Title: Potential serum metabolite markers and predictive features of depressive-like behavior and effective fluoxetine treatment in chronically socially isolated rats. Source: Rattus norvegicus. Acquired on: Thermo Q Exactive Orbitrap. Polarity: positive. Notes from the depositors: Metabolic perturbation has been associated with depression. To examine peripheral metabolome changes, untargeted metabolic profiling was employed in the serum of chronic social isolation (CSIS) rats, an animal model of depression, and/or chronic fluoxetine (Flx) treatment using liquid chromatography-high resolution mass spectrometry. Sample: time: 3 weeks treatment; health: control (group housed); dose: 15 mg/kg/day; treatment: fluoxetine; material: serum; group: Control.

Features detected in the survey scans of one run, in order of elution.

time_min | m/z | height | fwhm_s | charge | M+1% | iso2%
8.62 | 73.028 | 1.4e5 | 13 | - | - | -
8.62 | 69.069 | 1.3e5 | 20 | - | - | -
8.62 | 220.088 | 1.2e5 | 56 | - | - | -
8.62 | 81.046 | 1.0e5 | 20 | - | - | -
8.68 | 130.097 | 1.7e6 | 13 | - | - | -
8.68 | 874.577 | 6.3e5 | 20 | 1 | 51 | -
8.68 | 74.096 | 4.1e5 | 43 | - | - | -
8.68 | 70.065 | 3.7e5 | 13 | - | - | -
8.68 | 846.544 | 3.5e5 | 20 | - | - | -
8.68 | 102.128 | 1.7e5 | 30 | - | - | -
8.73 | 805.619 | 1.4e6 | 10 | - | - | -
8.73 | 372.237 | 5.5e5 | 13 | - | - | -
8.73 | 125.015 | 3.4e5 | 39 | - | - | -
8.73 | 69.045 | 2.9e5 | 10 | - | - | -
8.73 | 83.081 | 1.1e5 | 76 | - | - | -
8.79 | 160.133 | 6.3e5 | 17 | - | - | -
8.79 | 207.057 | 5.0e5 | 66 | - | - | -
8.79 | 80.049 | 4.7e5 | 20 | - | - | -
8.79 | 166.041 | 4.0e5 | 46 | - | - | -
8.79 | 129.104 | 3.1e5 | 10 | - | - | -
8.79 | 147.114 | 2.0e5 | 13 | - | - | -
8.79 | 83.067 | 1.9e5 | 68 | - | - | -
8.79 | 229.154 | 1.9e5 | 20 | - | - | -
8.79 | 124.039 | 1.5e5 | 20 | - | - | -
8.79 | 650.437 | 1.5e5 | 17 | - | - | -
8.79 | 196.016 | 1.4e5 | 30 | - | - | -
8.84 | 82.065 | 1.3e6 | 13 | - | - | -
8.84 | 783.635 | 1.2e6 | 10 | 1 | 54 | -
8.84 | 273.052 | 3.1e5 | 20 | - | - | -
8.84 | 114.091 | 1.9e5 | 30 | - | - | -
8.84 | 79.041 | 1.7e5 | 20 | - | - | -
8.84 | 127.012 | 9.7e4 | 26 | - | - | -
8.90 | 759.634 | 6.9e5 | 13 | - | - | -
8.90 | 200.128 | 3.1e5 | 17 | - | - | -
8.90 | 179.062 | 1.4e5 | 36 | - | - | -
8.95 | 123.055 | 1.4e6 | 13 | - | - | -
8.95 | 128.070 | 2.4e5 | 33 | - | - | -
9.01 | 84.057 | 1.3e6 | 33 | - | - | -
9.01 | 84.081 | 1.1e6 | 33 | - | - | -
9.01 | 380.255 | 9.2e5 | 13 | - | - | -
9.01 | 83.057 | 7.8e5 | 36 | - | - | -
9.01 | 72.081 | 3.9e5 | 17 | - | - | -
9.01 | 284.331 | 7.5e4 | 17 | - | - | -
9.06 | 60.045 | 1.1e6 | 13 | 1 | 6 | -
9.06 | 83.063 | 8.9e5 | 30 | - | - | -
9.06 | 90.091 | 6.9e5 | 17 | - | - | -
9.06 | 223.107 | 6.0e5 | 10 | - | - | -
9.06 | 217.097 | 6.0e5 | 16 | - | - | -
9.06 | 124.999 | 3.3e5 | 20 | - | - | -
9.06 | 96.064 | 2.2e5 | 451 | - | - | -
9.06 | 140.010 | 2.0e5 | 26 | - | - | -
9.06 | 61.029 | 1.1e5 | 162 | - | - | -
9.06 | 71.071 | 9.4e4 | 16 | - | - | -
9.12 | 536.370 | 1.2e6 | 13 | - | - | -
9.12 | 554.391 | 7.3e5 | 10 | - | - | -
9.12 | 542.323 | 7.0e5 | 16 | 1 | 36 | -
9.17 | 508.339 | 1.4e6 | 17 | 1 | 27 | -
9.17 | 83.058 | 1.0e6 | 33 | - | - | -
9.17 | 130.083 | 6.4e5 | 17 | - | - | -
9.17 | 130.334 | 2.1e5 | 17 | - | - | -
9.17 | 85.067 | 2.0e5 | 30 | - | - | -
9.17 | 83.069 | 1.8e5 | 23 | - | - | -
9.17 | 71.071 | 1.6e5 | 13 | - | - | -
9.17 | 120.055 | 1.3e5 | 81 | - | - | -
9.23 | 518.323 | 1.6e6 | 23 | 1 | 33 | -
9.23 | 124.083 | 1.4e6 | 16 | - | - | -
9.23 | 102.055 | 8.5e5 | 16 | - | - | -
9.23 | 478.329 | 8.1e5 | 13 | - | - | -
9.23 | 155.069 | 7.7e5 | 10 | - | - | -
9.23 | 158.068 | 7.3e5 | 10 | - | - | -
9.23 | 151.058 | 6.2e5 | 10 | - | - | -
9.23 | 124.334 | 3.9e5 | 16 | - | - | -
9.23 | 86.093 | 1.4e5 | 13 | - | - | -
9.23 | 124.994 | 8.0e4 | 13 | - | - | -
9.28 | 150.055 | 1.0e6 | 16 | - | - | -
9.28 | 496.388 | 9.1e5 | 16 | - | - | -
9.28 | 103.086 | 4.3e5 | 13 | - | - | -
9.34 | 480.309 | 3.8e5 | 13 | - | - | -
9.34 | 492.306 | 3.2e5 | 20 | - | - | -
9.34 | 378.240 | 2.2e5 | 33 | - | - | -
9.34 | 811.665 | 1.4e5 | 13 | - | - | -
9.39 | 146.117 | 1.4e6 | 13 | - | - | -
9.39 | 506.359 | 1.4e6 | 16 | 1 | 25 | -
9.39 | 141.113 | 1.1e6 | 16 | - | - | -
9.39 | 248.149 | 9.9e5 | 26 | - | - | -
9.39 | 204.123 | 9.6e5 | 13 | - | - | -
9.39 | 380.255 | 9.1e5 | 32 | - | - | -
9.39 | 221.110 | 4.5e5 | 81 | - | - | -
9.39 | 816.701 | 4.2e5 | 29 | - | - | -
9.39 | 382.271 | 3.3e5 | 26 | - | - | -
9.39 | 123.085 | 3.0e5 | 35 | - | - | -
9.39 | 245.149 | 2.7e5 | 26 | - | - | -
9.39 | 88.039 | 2.7e5 | 26 | - | - | -
9.39 | 88.076 | 2.3e5 | 29 | - | - | -
9.39 | 786.597 | 2.0e5 | 29 | - | - | -
9.39 | 194.117 | 1.1e5 | 13 | - | - | -
9.45 | 512.333 | 9.8e5 | 19 | - | - | -
9.45 | 120.102 | 9.1e5 | 13 | - | - | -
9.45 | 129.102 | 4.4e5 | 19 | - | - | -
9.45 | 328.138 | 4.1e5 | 26 | - | - | -
9.45 | 111.055 | 3.6e5 | 23 | - | - | -
9.45 | 130.159 | 2.0e5 | 32 | - | - | -
9.45 | 279.133 | 2.0e5 | 22 | - | - | -
9.45 | 538.348 | 1.7e5 | 13 | - | - | -
9.45 | 310.127 | 1.5e5 | 19 | - | - | -
9.45 | 102.128 | 1.4e5 | 35 | - | - | -
9.45 | 82.052 | 5.8e4 | 32 | - | - | -
9.50 | 266.074 | 6.5e5 | 13 | - | - | -
9.50 | 144.065 | 5.1e5 | 19 | - | - | -
9.50 | 85.028 | 2.0e5 | 10 | - | - | -
9.50 | 162.084 | 1.9e5 | 13 | - | - | -
9.50 | 162.075 | 1.8e5 | 13 | - | - | -
9.55 | 103.039 | 1.2e6 | 13 | - | - | -
9.55 | 102.091 | 1.1e6 | 16 | - | - | -
9.55 | 74.060 | 3.1e5 | 22 | - | - | -
9.55 | 221.092 | 2.8e5 | 13 | - | - | -
9.55 | 146.081 | 2.3e5 | 29 | - | - | -
9.55 | 148.060 | 1.6e5 | 19 | - | - | -
9.61 | 131.081 | 1.2e6 | 13 | - | - | -
9.61 | 80.049 | 9.2e5 | 13 | - | - | -
9.61 | 72.082 | 7.8e5 | 16 | - | - | -
9.61 | 213.982 | 6.9e5 | 13 | - | - | -
9.61 | 249.008 | 6.8e5 | 13 | - | - | -
9.61 | 64.016 | 5.8e5 | 48 | - | - | -
9.61 | 172.956 | 4.7e5 | 13 | - | - | -
9.61 | 576.328 | 4.2e5 | 13 | - | - | -
9.61 | 105.042 | 4.0e5 | 71 | - | - | -
9.61 | 758.566 | 3.8e5 | 29 | 1 | 46 | -
9.61 | 810.597 | 2.7e5 | 32 | 1 | 47 | -
9.61 | 142.086 | 2.0e5 | 26 | - | - | -
9.61 | 79.041 | 1.8e5 | 13 | - | - | -
9.61 | 264.268 | 1.7e5 | 32 | - | - | -
9.61 | 146.060 | 1.5e5 | 29 | - | - | -
9.61 | 783.570 | 1.4e5 | 19 | - | - | -
9.61 | 787.601 | 1.3e5 | 32 | - | - | -
9.61 | 61.029 | 1.1e5 | 22 | - | - | -
9.61 | 558.317 | 9.6e4 | 19 | - | - | -
9.66 | 180.086 | 1.7e6 | 13 | - | - | -
9.66 | 276.143 | 1.6e6 | 16 | 1 | 14 | -
9.66 | 141.113 | 1.3e6 | 9 | - | - | -
9.66 | 378.159 | 1.1e6 | 13 | - | - | -
9.66 | 76.076 | 1.0e6 | 16 | - | - | -
9.66 | 85.028 | 4.5e5 | 13 | - | - | -
9.66 | 114.091 | 4.3e5 | 19 | - | - | -
9.66 | 145.049 | 4.2e5 | 16 | - | - | -
9.66 | 79.029 | 4.0e5 | 127 | - | - | -
9.66 | 359.103 | 3.7e5 | 13 | - | - | -
9.66 | 158.100 | 3.5e5 | 26 | - | - | -
9.66 | 592.322 | 3.4e5 | 9 | - | - | -
9.66 | 357.105 | 3.1e5 | 16 | - | - | -
9.66 | 203.052 | 2.8e5 | 26 | - | - | -
9.66 | 127.039 | 2.5e5 | 16 | - | - | -
9.66 | 367.149 | 2.1e5 | 29 | - | - | -
9.66 | 97.028 | 1.9e5 | 19 | - | - | -
9.66 | 128.107 | 1.5e5 | 26 | - | - | -
9.66 | 133.061 | 1.4e5 | 32 | - | - | -
9.66 | 760.578 | 1.4e5 | 19 | - | - | -
9.66 | 122.096 | 8.3e4 | 35 | - | - | -
9.71 | 98.096 | 8.7e5 | 13 | - | - | -
9.71 | 413.136 | 7.9e5 | 19 | 1 | 22 | -
9.76 | 104.107 | 1.6e6 | 26 | - | - | -
9.76 | 315.111 | 2.7e5 | 13 | - | - | -
9.87 | 247.128 | 8.2e5 | 16 | - | - | -
9.87 | 150.058 | 6.2e5 | 19 | - | - | -
9.87 | 136.075 | 5.1e5 | 13 | - | - | -
9.87 | 871.074 | 2.9e5 | 16 | - | - | -
9.87 | 821.068 | 2.4e5 | 16 | - | - | -
9.87 | 70.065 | 1.2e5 | 16 | - | - | -
9.92 | 872.073 | 3.9e5 | 13 | - | - | -
9.92 | 393.049 | 3.5e5 | 19 | - | - | -
9.92 | 118.064 | 3.3e5 | 19 | - | - | -
9.92 | 450.046 | 1.6e5 | 16 | - | - | -
9.92 | 503.047 | 1.5e5 | 16 | - | - | -
9.98 | 340.046 | 1.6e6 | 19 | - | - | -
9.98 | 84.081 | 1.3e6 | 29 | - | - | -
9.98 | 552.059 | 9.9e5 | 19 | - | - | -
9.98 | 553.057 | 9.2e5 | 19 | - | - | -
9.98 | 554.056 | 8.7e5 | 19 | 1 | 50 | -
9.98 | 551.060 | 7.2e5 | 19 | - | - | -
9.98 | 144.091 | 7.1e5 | 16 | - | - | -
9.98 | 181.037 | 6.1e5 | 19 | - | - | -
9.98 | 283.049 | 4.4e5 | 19 | - | - | -
9.98 | 874.071 | 3.7e5 | 19 | - | - | -
9.98 | 875.068 | 3.4e5 | 16 | - | - | -
9.98 | 607.056 | 3.3e5 | 16 | - | - | -
9.98 | 144.080 | 3.1e5 | 22 | - | - | -
9.98 | 71.037 | 2.6e5 | 22 | - | - | -
9.98 | 66.034 | 1.8e5 | 113 | - | - | -
9.98 | 232.043 | 1.7e5 | 16 | - | - | -
9.98 | 289.040 | 1.6e5 | 16 | - | - | -
9.98 | 870.074 | 1.4e5 | 13 | - | - | -
9.98 | 90.060 | 1.4e5 | 22 | - | - | -
9.98 | 877.064 | 1.4e5 | 13 | - | - | -
9.98 | 418.553 | 1.4e5 | 16 | - | - | -
9.98 | 549.063 | 1.1e5 | 13 | - | - | -
10.03 | 179.040 | 1.6e6 | 22 | - | - | -
10.03 | 177.043 | 1.6e6 | 22 | - | - | -
10.03 | 707.074 | 1.4e6 | 19 | - | - | -
10.03 | 174.085 | 1.4e6 | 16 | - | - | -
10.03 | 118.093 | 1.3e6 | 16 | - | - | -
10.03 | 336.052 | 1.1e6 | 19 | - | - | -
10.03 | 721.053 | 9.5e5 | 19 | - | - | -
10.03 | 121.064 | 9.5e5 | 13 | - | - | -
10.03 | 342.043 | 8.9e5 | 16 | - | - | -
10.03 | 446.052 | 6.8e5 | 19 | - | - | -
10.03 | 127.075 | 5.9e5 | 13 | - | - | -
10.03 | 444.055 | 5.9e5 | 19 | - | - | -
10.03 | 448.049 | 5.8e5 | 19 | - | - | -
10.03 | 91.054 | 5.5e5 | 13 | - | - | -
10.03 | 275.196 | 5.2e5 | 13 | - | - | -
10.03 | 501.049 | 4.8e5 | 16 | - | - | -
10.03 | 391.052 | 4.6e5 | 16 | - | - | -
10.03 | 160.075 | 4.4e5 | 13 | - | - | -
10.03 | 499.053 | 4.2e5 | 16 | - | - | -
10.03 | 156.074 | 4.1e5 | 16 | - | - | -
10.03 | 164.070 | 3.8e5 | 13 | - | - | -
10.03 | 605.058 | 3.2e5 | 19 | - | - | -
10.03 | 79.228 | 3.0e5 | 19 | - | - | -
10.03 | 395.046 | 2.7e5 | 19 | - | - | -
10.03 | 79.450 | 2.4e5 | 19 | - | - | -
10.03 | 497.056 | 2.4e5 | 19 | - | - | -
10.03 | 105.090 | 2.0e5 | 19 | - | - | -
10.03 | 389.054 | 1.4e5 | 19 | - | - | -
10.08 | 166.086 | 4.3e5 | 16 | - | - | -
10.08 | 91.949 | 1.6e5 | 26 | - | - | -
10.14 | 273.120 | 1.7e6 | 13 | - | - | -
10.14 | 180.086 | 1.7e6 | 13 | - | - | -
10.14 | 85.028 | 4.5e5 | 19 | - | - | -
10.19 | 176.010 | 1.2e6 | 10 | - | - | -
10.19 | 203.987 | 8.8e5 | 16 | - | - | -
10.19 | 86.908 | 8.7e5 | 13 | - | - | -
10.19 | 83.058 | 6.0e5 | 29 | - | - | -
10.19 | 67.042 | 4.3e5 | 209 | - | - | -
10.19 | 283.162 | 3.7e5 | 19 | - | - | -
10.19 | 154.990 | 3.1e5 | 20 | - | - | -
10.19 | 197.000 | 1.8e5 | 20 | - | - | -
10.19 | 299.136 | 1.5e5 | 16 | - | - | -
10.24 | 121.081 | 1.1e6 | 10 | - | - | -
10.24 | 68.049 | 3.5e5 | 10 | - | - | -
10.24 | 121.087 | 1.7e5 | 13 | - | - | -
10.30 | 116.084 | 6.4e5 | 13 | - | - | -
10.30 | 83.058 | 5.3e5 | 16 | - | - | -
10.30 | 125.937 | 4.9e5 | 20 | - | - | -
10.30 | 544.338 | 2.5e5 | 20 | - | - | -
10.30 | 257.021 | 2.1e5 | 13 | - | - | -
10.30 | 112.076 | 1.8e5 | 13 | - | - | -
10.30 | 120.065 | 1.4e5 | 13 | - | - | -
10.30 | 98.060 | 1.2e5 | 13 | - | - | -
10.30 | 786.597 | 1.1e5 | 20 | - | - | -
10.30 | 83.068 | 1.0e5 | 30 | - | - | -
10.30 | 96.922 | 8.9e4 | 13 | - | - | -
10.35 | 158.081 | 1.1e6 | 13 | - | - | -
10.35 | 203.150 | 8.7e5 | 13 | - | - | -
10.35 | 456.185 | 8.7e5 | 20 | 1 | 26 | -
10.35 | 191.982 | 7.8e5 | 13 | - | - | -
10.35 | 496.338 | 7.4e5 | 23 | - | - | -
10.35 | 198.052 | 6.3e5 | 13 | - | - | -
10.35 | 182.985 | 5.4e5 | 23 | - | - | -
10.35 | 82.048 | 4.4e5 | 16 | - | - | -
10.35 | 148.096 | 3.8e5 | 16 | - | - | -
10.35 | 245.149 | 3.0e5 | 16 | - | - | -
10.35 | 758.566 | 2.0e5 | 16 | - | - | -
10.35 | 212.095 | 1.9e5 | 16 | - | - | -
10.35 | 525.373 | 1.6e5 | 16 | - | - | -
10.35 | 342.335 | 1.2e5 | 20 | - | - | -
10.35 | 522.354 | 1.2e5 | 16 | - | - | -
10.35 | 193.980 | 9.9e4 | 10 | - | - | -
10.35 | 521.341 | 9.6e4 | 16 | - | - | -
10.35 | 79.042 | 7.7e4 | 46 | - | - | -
10.35 | 256.299 | 6.9e4 | 33 | - | - | -
10.35 | 82.052 | 6.2e4 | 33 | - | - | -
10.41 | 178.086 | 1.6e6 | 13 | - | - | -
10.41 | 176.011 | 5.4e5 | 10 | - | - | -
10.41 | 88.075 | 2.8e5 | 30 | - | - | -
10.41 | 280.138 | 2.5e5 | 20 | - | - | -
10.41 | 216.122 | 2.1e5 | 20 | - | - | -
10.41 | 146.117 | 1.7e5 | 26 | - | - | -
10.41 | 204.122 | 1.5e5 | 20 | - | - | -
10.41 | 124.100 | 1.4e5 | 49 | - | - | -
10.41 | 256.982 | 7.2e4 | 17 | - | - | -
10.41 | 250.050 | 6.9e4 | 20 | - | - | -
10.41 | 275.943 | 6.0e4 | 23 | - | - | -
10.41 | 146.060 | 5.6e4 | 20 | - | - | -
10.41 | 582.295 | 5.0e4 | 23 | - | - | -
10.41 | 76.076 | 4.9e4 | 17 | - | - | -
10.41 | 121.065 | 3.6e4 | 27 | - | - | -
10.46 | 196.073 | 8.1e5 | 17 | - | - | -
10.46 | 114.893 | 7.0e5 | 23 | - | - | -
10.46 | 83.063 | 6.1e5 | 52 | - | - | -
10.46 | 194.117 | 1.9e5 | 23 | - | - | -
10.46 | 534.294 | 1.7e5 | 30 | - | - | -
10.46 | 116.891 | 1.1e5 | 20 | - | - | -
10.46 | 106.950 | 1.1e5 | 30 | - | - | -
10.46 | 262.128 | 1.1e5 | 20 | - | - | -
10.46 | 558.294 | 9.3e4 | 27 | - | - | -
10.46 | 562.326 | 8.2e4 | 20 | - | - | -
10.46 | 139.914 | 6.7e4 | 23 | - | - | -
10.52 | 280.818 | 8.0e5 | 20 | - | - | -
10.52 | 212.956 | 5.9e5 | 27 | - | - | -
10.52 | 179.982 | 4.0e5 | 17 | - | - | -
10.52 | 190.912 | 1.8e5 | 27 | - | - | -
10.52 | 196.857 | 1.8e5 | 20 | - | - | -
10.52 | 366.776 | 1.5e5 | 20 | - | - | -
10.52 | 214.954 | 9.2e4 | 23 | - | - | -
10.52 | 198.854 | 8.7e4 | 20 | - | - | -
10.52 | 83.065 | 7.0e4 | 20 | - | - | -
10.52 | 352.815 | 6.5e4 | 17 | - | - | -
10.52 | 452.736 | 6.1e4 | 17 | - | - | -
10.52 | 356.050 | 5.9e4 | 17 | - | - | -
10.52 | 181.980 | 5.8e4 | 13 | - | - | -
10.52 | 268.854 | 5.2e4 | 20 | - | - | -
10.52 | 129.104 | 4.9e4 | 27 | - | - | -
10.52 | 289.140 | 4.3e4 | 17 | - | - | -
10.52 | 277.104 | 3.7e4 | 23 | - | - | -
10.52 | 382.876 | 3.6e4 | 17 | - | - | -
10.57 | 166.950 | 7.1e5 | 20 | - | - | -
10.57 | 282.815 | 4.3e5 | 20 | - | - | -
10.57 | 274.872 | 3.4e5 | 23 | - | - | -
10.57 | 448.740 | 2.9e5 | 20 | - | - | -
10.57 | 122.919 | 2.9e5 | 17 | - | - | -
10.57 | 532.701 | 2.8e5 | 17 | - | - | -
10.57 | 450.738 | 2.2e5 | 20 | - | - | -
10.57 | 364.779 | 2.1e5 | 20 | - | - | -
10.57 | 534.699 | 2.0e5 | 20 | - | - | -
10.57 | 122.928 | 1.8e5 | 17 | - | - | -
10.57 | 618.660 | 1.7e5 | 17 | - | - | -
10.57 | 616.662 | 1.5e5 | 17 | - | - | -
10.57 | 358.834 | 1.5e5 | 20 | - | - | -
10.57 | 380.878 | 1.5e5 | 20 | - | - | -
10.57 | 502.795 | 1.3e5 | 17 | - | - | -
10.57 | 168.948 | 1.2e5 | 17 | - | - | -
10.57 | 418.834 | 1.1e5 | 13 | - | - | -
10.57 | 296.917 | 1.1e5 | 20 | - | - | -
10.57 | 284.813 | 1.1e5 | 17 | - | - | -
10.57 | 702.620 | 1.0e5 | 17 | - | - | -
10.57 | 259.092 | 9.1e4 | 23 | - | - | -
10.57 | 250.911 | 8.6e4 | 13 | - | - | -
10.57 | 164.935 | 8.4e4 | 20 | - | - | -
10.57 | 784.584 | 7.1e4 | 17 | - | - | -
10.57 | 122.913 | 6.1e4 | 13 | - | - | -
10.57 | 360.832 | 4.8e4 | 17 | - | - | -
10.57 | 159.091 | 4.0e4 | 23 | - | - | -
10.63 | 794.613 | 1.7e6 | 13 | - | - | -
10.63 | 294.842 | 1.4e6 | 17 | - | - | -
10.63 | 796.612 | 1.4e6 | 13 | - | - | -
10.63 | 878.574 | 9.7e5 | 13 | - | - | -
10.63 | 546.726 | 9.2e5 | 13 | - | - | -
10.63 | 880.573 | 8.4e5 | 13 | - | - | -
10.63 | 462.765 | 7.9e5 | 17 | - | - | -
10.63 | 630.687 | 6.9e5 | 13 | - | - | -
10.63 | 79.992 | 6.0e5 | 13 | - | - | -
10.63 | 714.649 | 5.7e5 | 13 | - | - | -
10.63 | 304.862 | 5.3e5 | 17 | - | - | -
10.63 | 210.882 | 4.9e5 | 17 | - | - | -
10.63 | 378.803 | 4.5e5 | 13 | - | - | -
10.63 | 798.610 | 4.4e5 | 13 | - | - | -
10.63 | 220.901 | 3.9e5 | 17 | - | - | -
10.63 | 472.784 | 3.7e5 | 10 | - | - | -
10.63 | 126.920 | 3.5e5 | 17 | - | - | -
10.63 | 136.940 | 3.4e5 | 17 | - | - | -
10.63 | 80.987 | 2.5e5 | 17 | - | - | -
10.63 | 388.823 | 2.1e5 | 17 | - | - | -
10.63 | 121.016 | 2.1e5 | 10 | - | - | -
10.63 | 79.993 | 1.7e5 | 13 | - | - | -
10.63 | 334.873 | 1.6e5 | 17 | - | - | -
10.63 | 442.795 | 1.6e5 | 17 | - | - | -
10.63 | 526.756 | 1.5e5 | 17 | - | - | -
10.63 | 640.706 | 1.4e5 | 13 | - | - | -
10.63 | 700.624 | 1.4e5 | 13 | - | - | -
10.63 | 72.710 | 1.3e5 | 17 | - | - | -
10.63 | 79.994 | 1.2e5 | 17 | - | - | -
10.63 | 586.757 | 8.8e4 | 13 | - | - | -
10.63 | 79.984 | 8.7e4 | 17 | - | - | -
10.63 | 528.755 | 8.4e4 | 13 | - | - | -
10.63 | 464.839 | 8.3e4 | 17 | - | - | -
10.63 | 536.698 | 7.9e4 | 13 | - | - | -
10.63 | 548.800 | 7.9e4 | 13 | - | - | -
10.63 | 610.717 | 7.8e4 | 17 | - | - | -
10.63 | 222.899 | 7.6e4 | 13 | - | - | -
10.63 | 620.658 | 6.0e4 | 13 | - | - | -
10.63 | 444.793 | 5.6e4 | 17 | - | - | -
10.63 | 83.080 | 5.3e4 | 27 | - | - | -
10.63 | 138.938 | 4.8e4 | 13 | - | - | -
10.68 | 163.097 | 1.9e5 | 17 | - | - | -
10.68 | 276.871 | 6.4e4 | 20 | - | - | -
10.74 | 61.040 | 7.0e5 | 13 | - | - | -
10.74 | 146.081 | 4.7e5 | 36 | - | - | -
10.74 | 233.078 | 2.4e5 | 40 | - | - | -
10.79 | 141.113 | 1.5e6 | 13 | - | - | -
10.79 | 74.096 | 1.4e6 | 26 | - | - | -
10.79 | 123.085 | 9.0e5 | 16 | 1 | 10 | -
10.79 | 144.982 | 8.9e5 | 16 | - | - | -
10.79 | 166.086 | 6.9e5 | 26 | 1 | 12 | -
10.79 | 86.096 | 6.5e5 | 33 | - | - | -
10.79 | 138.055 | 6.0e5 | 13 | - | - | -
10.79 | 130.159 | 4.6e5 | 52 | - | - | -
10.79 | 127.050 | 4.5e5 | 10 | - | - | -
10.79 | 245.149 | 4.3e5 | 13 | - | - | -
10.79 | 125.015 | 4.3e5 | 32 | - | - | -
10.79 | 60.056 | 4.1e5 | 16 | - | - | -
